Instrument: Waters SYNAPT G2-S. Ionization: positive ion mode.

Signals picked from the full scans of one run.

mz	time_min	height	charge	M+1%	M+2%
473.129	0.28	6.7e2	-	-	-
613.178	0.31	1.3e3	-	-	-
781.146	0.37	1.2e3	-	-	-
160.900	0.48	8.2e2	-	-	-
538.156	0.51	9.4e2	-	-	-
782.138	0.53	7.7e2	-	-	-
707.112	0.53	6.6e2	-	-	-
663.444	0.57	1.3e3	-	-	-
721.492	0.57	7.2e2	-	-	-
516.535	0.59	7.8e2	-	-	-
403.100	0.64	6.8e2	-	-	-
779.141	0.66	1.6e3	-	-	-
613.178	0.68	9.1e2	-	-	-
836.238	0.68	8.3e2	-	-	-
837.220	0.68	6.8e2	-	-	-
705.124	0.75	1.5e3	-	-	-
194.076	0.75	1.2e3	-	-	-
269.018	0.76	2.5e3	-	-	-
231.063	0.76	2.3e3	-	-	-
315.082	0.76	2.3e3	-	-	-
331.057	0.76	2.3e3	-	-	-
253.044	0.76	1.7e3	-	-	-
287.088	0.76	1.6e3	-	-	-
148.996	0.76	1.2e3	-	-	-
164.969	0.76	1.0e3	-	-	-
127.074	0.76	8.7e2	-	-	-
303.061	0.76	8.6e2	-	-	-
265.112	0.78	7.6e3	1	16	-
226.177	0.78	7.4e3	-	-	-
182.188	0.78	6.1e3	-	-	-
665.572	0.78	5.6e3	-	-	-
392.241	0.78	4.6e3	1	27	-
230.245	0.78	4.5e3	-	-	-
209.151	0.78	4.2e3	-	-	-
402.092	0.78	3.4e3	-	-	-
217.102	0.78	2.6e3	-	-	-
386.118	0.78	1.8e3	-	-	-
409.177	0.78	1.7e3	-	-	-
365.151	0.78	1.6e3	-	-	-
258.276	0.78	1.6e3	-	-	-
